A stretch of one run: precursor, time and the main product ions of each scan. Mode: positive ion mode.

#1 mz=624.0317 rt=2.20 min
331.9526,16 351.9586,12 393.9696,33 413.9758,19 415.9720,16 455.9869,25 457.9821,12 475.9919,26 477.9876,45 540.0049,120 541.0060,16 558.0150,40 622.0286,999 624.0312,27

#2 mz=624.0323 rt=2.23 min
331.9522,14 351.9592,11 393.9694,34 413.9758,19 415.9700,18 455.9860,24 475.9913,26 477.9879,48 540.0048,110 541.0054,15 558.0151,42 622.0292,999 624.0312,21

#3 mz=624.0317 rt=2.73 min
289.9413,12 331.9525,16 351.9581,13 393.9701,29 413.9755,19 415.9719,20 455.9847,26 457.9816,12 475.9922,30 477.9880,58 540.0051,117 541.0059,13 558.0149,44 622.0289,999 624.0314,23

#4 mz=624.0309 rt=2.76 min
331.9528,17 393.9692,26 413.9756,20 415.9706,20 455.9862,26 475.9925,27 477.9868,55 540.0045,124 541.0069,16 558.0140,43 622.0287,999 624.0315,22

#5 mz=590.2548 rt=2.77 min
93.0450,183 110.0706,999 147.0644,180 160.1179,202 183.0844,199 187.0703,186 215.0830,194 224.0176,188 285.1358,292 303.1459,658 325.6850,218 348.0757,199 358.0967,188 371.8696,216 416.0442,194 432.1432,221 478.5615,207 590.2548,341

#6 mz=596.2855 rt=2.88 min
116.0688,255 129.0645,261 152.0574,193 155.0804,341 198.0905,193 203.1016,345 212.1333,204 216.0936,185 224.0980,182 227.1015,239 256.1310,299 274.1383,239 284.1235,213 313.1612,220 327.1591,248 341.1400,215 402.2359,999 403.2323,231

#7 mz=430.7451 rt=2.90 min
127.0887,208 129.1044,254 130.0847,304 136.0761,437 141.0785,203 155.0807,706 169.1327,999 170.1373,188 172.0718,223 189.0903,194 193.0964,223 197.1263,370 204.1350,365 248.1622,485 290.1462,243 290.1721,195 318.1416,457 419.1937,326

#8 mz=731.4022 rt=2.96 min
130.0994,103 226.0872,145 242.0941,115 244.0899,100 252.1270,103 288.1996,111 315.1589,134 344.1669,150 372.2249,109 426.1963,134 427.1781,120 444.2046,100 474.4006,132 529.7650,100 552.2101,100 587.3313,106 655.2718,115 731.4030,999

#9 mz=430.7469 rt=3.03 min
127.0869,115 129.1022,200 130.0847,160 136.0753,595 147.1129,141 155.0815,721 169.1331,999 170.1364,105 193.0979,117 197.1268,455 221.0915,94 230.1487,82 248.1582,408 283.1499,95 290.1480,97 318.1416,348 401.1793,81 419.1917,71

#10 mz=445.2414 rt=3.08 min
127.0870,248 129.1026,655 131.0798,285 136.0754,999 141.1023,287 143.1164,501 155.0811,844 159.0752,529 169.0977,339 183.1119,262 207.1121,601 208.1095,249 210.1550,236 221.0949,227 226.1176,446 244.1283,271 288.1161,248 311.1681,290

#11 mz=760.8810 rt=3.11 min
141.0993,178 169.0959,310 213.0845,220 240.1349,358 241.0798,422 241.1360,140 259.0903,155 311.1685,137 342.1276,999 343.1292,146 360.1391,249 413.1649,509 414.1642,175 479.2558,173 541.2971,346 545.7946,166 612.3314,176 613.3364,168

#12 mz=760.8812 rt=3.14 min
141.1023,153 169.0959,494 213.0877,198 240.1348,482 241.0826,170 258.1440,154 259.0917,204 316.1102,176 324.1145,133 342.1268,999 343.1328,268 360.1375,220 408.2248,166 413.1656,451 431.1753,270 444.2474,183 479.2610,137 612.3342,214

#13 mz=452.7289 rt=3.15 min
110.0714,370 116.0690,146 129.1009,181 136.0766,999 158.0928,129 159.0886,129 169.0941,149 171.1136,147 183.1494,147 184.1565,199 195.1122,136 211.1433,162 212.1053,186 215.1150,132 270.1662,180 285.1876,145 442.2753,389 443.2779,135

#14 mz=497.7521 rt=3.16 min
110.0712,77 129.1010,165 143.0799,140 158.0889,71 173.1275,999 174.1291,110 175.1184,80 187.1429,67 191.0853,122 201.1237,195 219.0778,171 245.1269,78 270.1416,91 288.1045,122 288.1507,75 306.1090,100 319.1657,71 390.2090,105

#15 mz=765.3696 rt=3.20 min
110.0698,999 129.0996,197 136.0872,186 175.1168,628 181.1068,372 209.1035,528 210.1008,242 258.1051,216 304.1661,204 337.1623,263 337.1959,377 365.1925,377 408.2329,457 436.2328,448 488.2798,214 651.8026,260 652.3130,269 765.3683,814

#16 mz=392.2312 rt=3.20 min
102.0556,388 110.0699,289 120.0793,999 129.1014,735 130.0840,385 130.1061,247 136.0702,274 141.1004,197 147.1132,287 155.0805,337 173.1295,350 175.1182,222 199.1095,371 226.1510,519 227.1069,302 250.1208,222 283.1734,260 373.2267,197

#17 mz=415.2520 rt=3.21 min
102.0567,209 110.0717,377 112.0874,246 120.0813,383 129.1019,538 133.0881,375 136.0754,999 143.1179,239 147.1108,397 155.0808,372 159.0881,207 167.1151,294 175.1177,215 191.0801,375 193.1009,255 214.1155,206 237.1223,249 269.1097,223

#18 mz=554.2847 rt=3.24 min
129.1021,282 136.0753,455 143.0816,234 147.1125,235 157.1326,962 158.1355,250 185.1277,999 193.0970,294 226.1190,316 227.1034,213 256.1645,418 258.1435,390 336.1153,261 408.1861,211 435.1867,245 478.1961,217 490.2444,208 497.2411,216

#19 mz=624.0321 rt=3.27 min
289.9425,11 331.9523,19 351.9605,14 393.9694,26 413.9769,24 415.9712,18 455.9864,27 475.9927,32 477.9868,50 540.0058,116 541.0079,15 558.0144,35 622.0289,999 624.0311,21

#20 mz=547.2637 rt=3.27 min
115.0862,199 129.1022,999 136.0722,267 159.1110,220 171.1150,195 172.1062,307 177.1014,171 183.1132,178 183.1507,209 197.1042,191 199.1076,855 209.0921,254 217.0817,211 227.1011,518 228.1664,262 258.1461,188 280.1534,174 426.2765,186

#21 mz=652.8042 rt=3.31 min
129.1011,999 130.0861,246 130.1031,156 147.1111,225 184.1070,132 209.0886,205 213.0876,232 226.1178,709 240.1299,154 244.1269,190 258.1440,266 276.1553,277 318.1115,165 344.1220,205 373.1644,148 415.1635,136 544.2045,237 652.8072,187

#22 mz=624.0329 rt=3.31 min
289.9425,13 331.9530,17 351.9597,13 393.9692,26 413.9746,23 415.9720,14 455.9858,33 475.9930,24 477.9891,49 540.0049,118 541.0067,16 558.0153,40 622.0292,999 624.0319,22

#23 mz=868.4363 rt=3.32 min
169.1320,420 173.0709,248 197.1288,571 199.1056,404 201.0670,310 227.1021,843 275.1756,229 326.1710,505 427.1622,235 526.2319,353 571.3222,245 605.8239,263 606.3387,266 705.8483,283 725.3909,506 818.9039,306 826.4406,230 868.4379,999

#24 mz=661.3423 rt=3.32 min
129.1017,450 155.0813,515 169.0972,521 197.1278,322 199.1082,645 201.0697,677 201.1241,319 227.1014,999 239.1482,307 240.1337,504 248.1599,330 268.1274,397 341.1786,350 369.1714,312 408.2358,559 408.7257,310 485.2697,537 485.7744,440

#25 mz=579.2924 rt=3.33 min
129.1035,999 136.0744,578 155.0808,777 169.0975,509 173.1256,736 201.0680,632 226.1157,527 227.1008,699 240.1334,477 244.1634,543 268.1275,619 275.1719,403 295.1742,415 297.1534,431 323.1704,596 363.1987,811 368.1924,600 385.2111,431

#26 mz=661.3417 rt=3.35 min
129.1012,792 155.0812,751 169.0976,324 169.1323,420 173.1266,281 197.1276,257 227.1021,999 248.1581,347 250.1161,278 268.1279,399 312.1495,327 323.1703,274 326.1684,340 408.2306,265 427.1620,311 468.1841,398 485.2702,563 647.3658,289

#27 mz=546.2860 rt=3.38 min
110.0704,257 116.0698,257 127.0860,527 129.0996,373 136.0748,744 155.0810,999 169.0990,305 173.1260,391 201.0858,212 226.1165,359 246.1811,306 269.1228,236 273.1205,230 288.1160,273 292.1312,220 403.2013,207 430.2323,244 533.2972,235

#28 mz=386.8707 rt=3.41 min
104.0526,314 129.1015,999 130.0856,298 147.1115,533 155.1170,298 167.0804,510 185.0921,376 199.1069,753 200.1360,366 227.1026,637 228.1336,265 229.0640,221 244.1643,814 246.0892,321 261.0900,220 315.2006,222 357.1282,220 375.1332,267

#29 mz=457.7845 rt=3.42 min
110.0691,259 127.0837,225 129.1016,999 130.0862,259 136.0751,800 140.0711,188 147.1101,414 155.0799,425 173.1283,258 181.1295,176 184.1120,175 197.1290,181 199.1051,396 227.1016,300 230.1474,306 242.1128,423 327.2003,310 404.2472,222

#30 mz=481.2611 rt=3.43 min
110.0701,128 120.0801,29 129.1022,90 155.1181,19 156.0766,68 157.0960,28 171.1134,25 171.1488,61 186.0860,34 200.1403,26 209.1024,23 228.1328,39 248.1481,28 257.1256,30 266.1584,27 319.1406,48 429.2222,23 481.2618,999

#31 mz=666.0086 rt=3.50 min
129.1017,274 155.0828,280 169.0981,198 173.0741,208 185.0910,170 199.1086,268 227.1021,409 228.1003,189 268.1275,181 298.1722,163 323.1699,222 415.7328,329 492.7738,348 493.2639,212 526.2282,185 622.0269,999 623.0190,166 628.3381,289

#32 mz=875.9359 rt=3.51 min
129.1017,315 147.1115,246 169.1324,606 173.0730,359 197.1278,918 199.1080,432 227.1024,843 307.0023,485 326.1697,553 327.1740,246 427.1618,314 526.2312,279 613.3262,288 713.3505,290 713.8566,362 740.3918,999 826.3958,316 875.9384,860

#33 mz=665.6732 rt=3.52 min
129.1017,999 136.0729,340 155.0801,719 156.0078,360 167.0810,419 169.0973,373 199.1056,643 201.0683,326 226.1189,397 227.1043,668 248.1595,499 252.1353,356 268.1279,374 312.1580,356 326.1693,330 415.7345,491 492.7704,611 622.0299,846

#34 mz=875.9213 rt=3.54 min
169.1314,566 197.1249,655 199.1039,343 227.0984,784 275.1689,383 306.9970,999 307.9977,307 308.9943,513 326.1628,566 343.2316,276 423.2159,255 526.2236,409 586.3121,296 613.3149,428 713.3401,348 740.3824,871 741.3848,488 875.9222,993

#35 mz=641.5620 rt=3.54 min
127.0813,164 129.1005,999 155.0801,317 156.0083,134 172.1052,191 198.1183,145 199.1053,496 216.1288,577 226.1155,424 227.0984,494 244.1620,176 256.1594,242 269.1180,213 297.1858,183 315.1974,585 352.1550,194 498.2564,198 593.3239,164

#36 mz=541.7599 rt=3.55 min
110.0685,483 120.0779,999 129.0986,629 141.0999,250 155.0837,250 167.0775,233 185.0853,312 195.0737,304 204.1298,233 207.1079,372 226.1124,277 227.0972,320 229.1508,246 299.1531,316 312.0610,289 343.2220,283 417.2453,433 428.2161,262

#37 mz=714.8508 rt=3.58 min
120.0806,384 129.1009,482 136.0736,999 147.0746,212 156.0093,402 158.0934,222 173.0920,233 173.1283,425 191.1171,217 201.1206,545 209.0540,412 212.1013,262 235.1041,362 243.1081,215 285.0132,533 319.1341,226 417.1570,208 577.2590,203

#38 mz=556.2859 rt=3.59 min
101.0700,237 105.0653,198 110.0683,285 112.0725,240 129.0987,305 130.0470,582 130.0838,202 140.0677,307 147.0718,873 168.0625,196 181.0562,218 203.0991,999 216.0954,522 231.0915,370 231.1178,494 237.1284,275 242.1462,221 434.2005,222

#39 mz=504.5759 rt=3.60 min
102.0538,361 114.0515,263 129.0995,999 130.0831,238 136.0725,520 147.1101,401 157.0550,249 171.0728,317 181.0581,253 181.0898,228 199.0680,226 217.0747,317 219.0751,305 226.1498,250 228.0995,247 230.1467,238 233.0896,237 245.0696,498

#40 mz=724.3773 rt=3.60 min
129.0999,999 157.1295,289 175.0675,208 215.1321,263 217.0770,277 226.1160,408 227.0627,217 227.0975,220 257.1563,227 258.1411,372 308.1563,241 313.1853,288 315.1934,208 328.1914,217 355.1527,203 377.0024,212 424.2107,233 706.3591,262

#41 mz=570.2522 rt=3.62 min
108.0397,106 120.0750,306 129.0965,95 147.1050,53 156.0039,999 157.0058,90 177.0942,384 178.0988,76 191.0371,52 204.1229,77 205.0874,88 261.1416,100 285.0079,544 286.0099,107 287.0042,195 318.1612,205 388.1133,58 417.2260,127

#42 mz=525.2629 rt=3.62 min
110.0648,38 120.0743,24 129.0958,141 136.0696,98 155.0748,23 169.1274,23 175.1096,25 183.1375,27 212.1310,23 227.0932,49 241.0931,34 242.1026,32 259.1348,23 326.1474,27 355.1785,29 387.1966,26 501.2744,38 525.2631,999

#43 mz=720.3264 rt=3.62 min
120.0750,295 129.0961,999 130.0991,183 143.1121,338 157.0872,189 171.1036,232 185.0831,187 215.1234,230 219.1033,199 226.1085,240 228.1236,364 231.0859,202 244.1174,180 285.1472,207 299.1964,305 327.1867,216 356.2148,198 720.3202,186

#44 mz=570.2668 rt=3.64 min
120.0778,728 121.0808,90 129.0999,129 147.1092,82 163.0514,102 177.0980,999 191.0443,89 204.1284,95 205.0924,243 261.1510,112 274.1130,99 301.0889,80 318.1695,430 319.0996,100 319.1747,75 388.1191,133 417.2372,209 530.3160,84

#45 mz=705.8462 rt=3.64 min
102.0525,101 106.0473,105 129.0993,999 185.0872,100 187.0663,97 195.1082,92 207.1064,163 213.0832,189 216.1293,137 217.0768,88 226.1136,207 230.1076,111 235.1018,143 240.1299,218 244.1253,168 544.1962,90 585.2355,129 646.3366,131

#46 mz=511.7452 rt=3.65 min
102.0533,127 110.0683,297 115.0848,147 129.0995,223 130.0622,124 132.0776,146 136.0728,621 157.1298,137 158.0905,121 159.0885,999 160.0915,176 173.0880,120 175.1140,463 209.0980,117 269.1187,140 304.1552,261 417.2355,239 488.2715,335

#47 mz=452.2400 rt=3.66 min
120.0773,485 129.0959,912 130.1069,310 132.0789,345 147.1126,262 159.0883,999 199.0656,362 201.1183,333 216.0933,296 226.0750,335 228.1268,279 230.1085,256 244.0856,591 248.1551,579 288.1285,304 313.1177,262 361.2300,316 430.1674,418

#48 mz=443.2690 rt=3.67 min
129.1021,999 130.0856,192 140.0707,522 143.1173,486 147.1120,217 157.0969,201 167.0803,201 171.1129,403 173.1273,511 184.1071,246 185.0907,317 212.1023,351 228.1333,390 262.1395,386 293.1602,210 311.1683,224 382.2083,272 432.2431,218

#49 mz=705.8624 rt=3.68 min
110.0713,131 129.1015,999 199.1077,138 207.1125,454 213.0829,157 215.1352,165 226.1174,198 227.1009,135 230.1501,142 235.1072,198 240.1336,161 327.1703,130 355.1649,155 405.1761,161 545.2989,315 585.2496,137 622.0275,148 646.3450,164

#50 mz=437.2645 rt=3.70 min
110.0700,509 120.0816,408 129.1017,999 130.0691,318 136.0760,547 143.1184,405 147.1129,862 157.0972,370 159.0879,701 171.1107,430 183.1485,430 185.1653,378 187.1423,668 252.1082,360 260.1960,512 302.3429,437 375.1807,330 404.1753,323

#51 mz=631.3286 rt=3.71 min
102.0568,320 110.0703,484 120.0789,999 121.0841,348 129.1015,659 136.0773,343 145.0619,320 155.0826,479 185.0937,379 197.1304,348 213.0859,310 227.1005,515 240.1323,376 255.1427,462 265.1205,333 472.7375,676 602.3264,459 603.3394,313

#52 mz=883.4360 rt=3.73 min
155.0800,328 169.1329,571 173.0735,400 197.1285,737 199.1093,372 201.0693,353 204.0840,300 226.1184,264 227.1032,999 268.1277,337 298.1741,279 326.1677,819 398.1622,283 426.2261,264 621.3214,442 720.8514,451 755.3873,494 883.4402,744

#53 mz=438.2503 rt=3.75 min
110.0705,999 120.0834,308 129.1023,541 158.0925,284 171.1497,359 175.1130,200 186.0849,454 191.0900,186 199.1435,488 209.1012,456 211.1204,180 213.1224,290 228.1319,380 248.1513,308 252.0799,186 257.1230,237 299.2011,191 310.1743,205

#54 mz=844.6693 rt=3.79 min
115.0838,325 129.1013,999 169.0954,217 185.0898,189 198.1239,581 199.1082,198 201.0884,244 203.1007,205 216.1333,631 226.1164,480 227.1047,364 230.1475,279 256.1632,303 297.1907,219 298.1362,205 315.2035,541 498.2633,258 576.3212,210

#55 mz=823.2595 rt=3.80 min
120.0801,88 129.1022,999 169.1324,71 185.0912,69 187.0709,78 187.1439,99 199.1062,80 209.0903,101 213.0869,181 216.1347,70 226.1181,372 230.1496,108 244.1286,289 327.2036,87 500.2213,67 530.1932,157 569.2524,120 719.4043,72

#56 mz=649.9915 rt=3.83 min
110.0698,443 120.0793,646 129.1026,425 155.0798,236 156.0757,999 181.0965,450 209.0914,714 212.1365,276 226.1185,546 230.1484,273 259.0861,303 323.1706,381 355.1612,302 356.1385,496 424.2178,239 452.2128,376 456.7168,408 467.1675,433

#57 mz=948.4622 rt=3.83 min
129.1017,102 133.0617,160 159.0748,153 215.1371,87 217.0795,163 227.0645,427 240.1002,79 245.0740,230 258.1085,81 288.1188,365 301.1468,337 302.1617,90 316.1131,999 317.1159,267 387.1489,613 388.1502,163 486.2171,107 502.1703,88

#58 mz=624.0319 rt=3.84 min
129.1013,16 331.9525,18 351.9584,14 393.9701,29 413.9753,20 415.9712,18 455.9863,28 457.9814,12 475.9925,28 477.9873,50 540.0048,121 541.0073,12 558.0148,40 622.0292,999 624.0333,23

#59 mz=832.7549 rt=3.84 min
129.1022,999 169.1328,234 183.1481,163 187.0703,124 197.1256,116 198.1234,185 199.1091,141 213.0858,178 216.1338,134 226.1176,410 227.1037,144 240.1319,172 244.1270,190 297.1907,110 313.1831,104 315.2004,171 544.2056,105 740.3873,132

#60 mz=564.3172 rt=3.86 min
110.0714,368 120.0805,444 129.1011,999 130.0848,572 145.0619,374 147.1131,452 169.1314,559 217.0831,418 242.1130,760 286.1724,364 294.1784,347 330.1626,460 381.2101,519 385.2048,606 413.2007,528 443.7632,420 492.2904,797 492.7896,395

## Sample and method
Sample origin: Homo sapiens
Instrument: maXis
Study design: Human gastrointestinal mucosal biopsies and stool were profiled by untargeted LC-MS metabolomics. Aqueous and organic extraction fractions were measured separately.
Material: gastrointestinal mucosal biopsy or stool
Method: aqueous extract, maXis
Data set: Human dataset
Keywords: Human, Gastrointestinal tract
